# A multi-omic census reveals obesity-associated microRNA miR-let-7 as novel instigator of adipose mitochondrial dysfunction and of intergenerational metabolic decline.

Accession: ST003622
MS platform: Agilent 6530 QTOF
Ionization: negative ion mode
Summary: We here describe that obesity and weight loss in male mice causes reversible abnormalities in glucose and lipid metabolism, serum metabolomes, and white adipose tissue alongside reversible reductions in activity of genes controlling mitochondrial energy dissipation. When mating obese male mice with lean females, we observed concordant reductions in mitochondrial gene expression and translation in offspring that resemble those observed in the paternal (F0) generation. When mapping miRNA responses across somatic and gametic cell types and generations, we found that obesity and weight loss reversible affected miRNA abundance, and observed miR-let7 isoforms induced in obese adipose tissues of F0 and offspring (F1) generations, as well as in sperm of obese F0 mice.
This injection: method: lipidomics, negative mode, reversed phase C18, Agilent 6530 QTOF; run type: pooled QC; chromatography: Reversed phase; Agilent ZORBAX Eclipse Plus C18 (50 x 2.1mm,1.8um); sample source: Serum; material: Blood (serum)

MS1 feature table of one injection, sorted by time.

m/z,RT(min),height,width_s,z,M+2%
560.992,12.06,9.5e2,8,-,-
383.173,12.06,1.2e3,14,-,-
777.008,12.06,9.7e2,3,-,-
374.997,12.06,9.0e2,3,-,-
581.037,12.06,1.0e3,12,-,-
225.994,12.06,1.0e3,6,-,-
203.032,12.06,9.3e2,4,-,-
223.141,12.07,2.1e3,13,-,-
389.290,12.07,9.0e2,18,-,-
89.025,12.07,1.1e3,9,-,-
225.024,12.08,1.1e3,2,-,-
447.020,12.08,1.5e3,4,-,-
276.994,12.08,1.4e3,5,-,-
159.077,12.08,1.2e3,3,-,-
867.008,12.08,1.1e3,69,-,-
282.976,12.08,1.1e3,20,-,-
288.018,12.09,1.5e3,2,-,-
675.025,12.10,1.1e3,13,-,-
956.983,12.11,1.4e3,18,-,-
469.197,12.11,1.2e3,1,-,-
387.238,12.11,1.1e3,4,-,-
440.996,12.11,1.3e3,4,-,-
602.975,12.11,1.3e3,39,-,-
301.007,12.11,9.0e2,6,-,-
307.999,12.11,9.9e2,19,-,-
374.997,12.12,9.4e2,3,-,-
365.030,12.12,1.4e3,10,-,-
221.000,12.12,9.4e2,7,-,-
240.980,12.13,1.1e3,3,-,-
155.028,12.13,9.5e2,3,-,-
277.184,12.14,1.3e3,10,-,-
253.032,12.14,1.1e3,4,-,-
1079.982,12.14,9.4e2,15,-,-
553.026,12.14,9.0e2,2,-,-
403.003,12.15,1.9e3,17,-,-
527.446,12.15,1.0e3,8,-,-
409.308,12.16,1.2e3,2,-,-
203.032,12.16,1.1e3,4,-,-
248.961,12.16,2.0e3,30,-,-
276.992,12.16,1.5e3,18,-,-
792.858,12.16,1.0e3,2,-,-
359.001,12.16,9.9e2,2,-,-
113.099,12.16,9.5e2,2,-,-
217.122,12.16,1.1e3,10,-,-
855.000,12.16,1.1e3,30,-,-
472.010,12.16,9.6e2,2,-,-
358.996,12.17,1.3e3,44,-,-
307.027,12.17,1.2e3,14,-,-
675.021,12.17,1.2e3,15,-,-
745.029,12.18,1.0e3,2,-,-
305.164,12.18,1.9e3,7,-,-
621.003,12.18,1.9e3,98,1,-
390.003,12.18,1.2e3,20,-,-
209.005,12.18,1.1e3,12,-,-
471.029,12.18,1.0e3,2,-,-
527.447,12.18,1.0e3,11,-,-
687.004,12.18,9.2e2,26,-,-
155.001,12.19,1.2e3,7,-,-
446.203,12.19,9.8e2,29,-,-
522.998,12.19,9.2e2,2,-,-
757.025,12.20,1.1e3,54,-,-
240.981,12.20,9.9e2,5,-,-
553.034,12.20,1.1e3,7,-,-
253.030,12.21,1.2e3,3,-,-
389.999,12.21,1.1e3,1,-,-
447.023,12.21,1.6e3,3,-,-
471.034,12.21,1.2e3,2,-,-
203.031,12.21,1.0e3,8,-,-
983.002,12.22,1.4e3,23,-,-
374.995,12.22,1.1e3,6,-,-
282.252,12.22,1.0e3,7,-,-
341.109,12.22,1.0e3,6,-,-
511.349,12.23,1.5e3,84,-,-
472.006,12.23,1.0e3,17,-,-
223.140,12.23,2.1e3,3,-,-
113.071,12.23,1.7e3,2,-,-
155.007,12.23,1.4e3,2,-,-
365.029,12.23,1.2e3,2,-,-
605.002,12.23,1.1e3,22,-,-
240.978,12.24,1.0e3,5,-,-
848.984,12.24,9.3e2,13,-,-
520.969,12.25,1.3e3,24,-,-
593.020,12.25,1.2e3,45,-,-
277.182,12.25,1.0e3,2,-,-
635.033,12.25,9.9e2,12,-,-
282.975,12.25,1.1e3,6,-,-
155.001,12.26,1.7e3,16,-,-
240.097,12.26,1.3e3,15,-,-
155.029,12.26,1.0e3,3,-,-
447.031,12.26,1.6e3,8,-,-
710.024,12.26,1.5e3,38,-,-
59.099,12.26,1.4e3,2,-,-
253.030,12.26,1.0e3,1,-,-
335.034,12.27,1.6e3,32,-,-
529.008,12.27,9.6e2,3,-,-
472.010,12.27,9.1e2,2,-,-
209.003,12.28,1.0e3,2,-,-
523.002,12.28,9.8e2,7,-,-
1037.017,12.28,1.2e3,17,-,-
98.940,12.28,9.7e2,55,-,-
374.995,12.28,9.1e2,3,-,-
387.189,12.29,1.6e3,3,-,-
417.036,12.29,1.5e3,42,-,-
160.976,12.29,1.4e3,38,-,-
663.036,12.29,9.1e2,9,-,-
554.007,12.30,9.9e2,10,-,-
499.042,12.30,9.7e2,3,-,-
113.100,12.30,9.3e2,10,-,-
551.218,12.31,9.0e2,3,-,-
277.186,12.31,1.2e3,4,-,-
581.037,12.31,1.1e3,25,-,-
174.003,12.31,9.4e2,10,-,-
471.033,12.31,9.3e2,3,-,-
283.037,12.32,1.3e3,2,-,-
777.012,12.32,9.6e2,48,-,-
531.468,12.32,9.5e2,41,-,-
766.985,12.32,9.1e2,16,-,-
553.035,12.33,9.5e2,5,-,-
504.999,12.33,1.2e3,75,-,-
375.175,12.33,9.1e2,8,-,-
390.003,12.34,1.3e3,8,-,-
277.185,12.34,1.2e3,9,-,-
221.002,12.34,9.0e2,1,-,-
447.021,12.34,1.5e3,3,-,-
198.976,12.34,1.3e3,21,-,-
387.240,12.34,1.2e3,3,-,-
100.999,12.34,1.2e3,3,-,-
253.031,12.35,1.2e3,7,-,-
364.978,12.35,1.6e3,52,-,-
59.098,12.36,1.2e3,5,-,-
225.019,12.36,9.6e2,2,-,-
288.015,12.36,1.7e3,3,-,-
469.202,12.36,1.2e3,2,-,-
209.005,12.36,1.0e3,4,-,-
724.998,12.37,1.0e3,26,-,-
642.994,12.37,9.8e2,18,-,-
341.112,12.37,9.7e2,5,-,-
159.077,12.37,1.2e3,2,-,-
240.979,12.37,1.2e3,7,-,-
151.000,12.37,9.8e2,3,-,-
365.029,12.39,1.4e3,9,-,-
287.994,12.39,2.0e3,2,-,-
293.177,12.39,2.0e3,18,-,-
288.028,12.39,1.5e3,2,-,-
271.086,12.39,1.0e3,8,-,-
307.031,12.40,1.2e3,5,-,-
240.098,12.40,1.2e3,5,-,-
265.150,12.40,1.2e3,3,-,-
217.123,12.40,1.0e3,2,-,-
283.264,12.40,2.2e3,44,-,-
283.032,12.40,1.6e3,2,-,-
580.396,12.40,1.1e3,42,-,-
387.240,12.40,1.0e3,3,-,-
522.998,12.40,1.0e3,7,-,-
422.131,12.41,1.4e3,6,-,-
447.026,12.41,1.6e3,3,-,-
253.033,12.41,9.2e2,3,-,-
359.000,12.42,9.5e2,2,-,-
546.018,12.42,1.7e3,105,-,-
387.185,12.42,1.6e3,4,-,-
553.035,12.42,9.4e2,2,-,-
611.006,12.42,9.3e2,2,-,-
531.005,12.42,9.2e2,8,-,-
320.998,12.42,1.5e3,2,-,-
160.977,12.42,1.4e3,7,-,-
472.005,12.42,1.0e3,7,-,-
305.165,12.43,2.1e3,8,-,-
225.021,12.43,9.6e2,2,-,-
687.002,12.43,9.6e2,6,-,-
710.021,12.43,1.2e3,7,-,-
283.035,12.44,1.8e3,6,-,-
113.071,12.44,1.8e3,11,-,-
288.012,12.44,1.6e3,3,-,-
1647.982,12.44,1.3e3,1,-,-
983.003,12.44,1.3e3,56,-,-
467.305,12.44,1.3e3,51,-,-
553.029,12.44,1.1e3,4,-,-
792.857,12.44,9.9e2,2,-,-
374.997,12.44,1.1e3,11,-,-
233.028,12.44,9.6e2,4,-,-
440.998,12.45,1.1e3,20,-,-
321.000,12.45,1.9e3,27,-,-
383.174,12.45,1.4e3,22,-,-
469.201,12.45,1.2e3,4,-,-
159.076,12.46,1.2e3,2,-,-
288.018,12.46,1.6e3,2,-,-
218.009,12.46,1.5e3,2,-,-
440.993,12.46,1.2e3,4,-,-
422.134,12.47,1.0e3,3,-,-
113.100,12.47,9.4e2,6,-,-
520.968,12.47,1.1e3,4,-,-
276.993,12.47,1.2e3,17,-,-
307.027,12.47,1.0e3,7,-,-
253.030,12.48,1.2e3,5,-,-
282.977,12.48,1.2e3,9,-,-
225.024,12.48,9.8e2,3,-,-
283.029,12.49,1.5e3,3,-,-
611.007,12.49,9.0e2,3,-,-
447.023,12.49,1.5e3,2,-,-
469.206,12.49,1.2e3,1,-,-
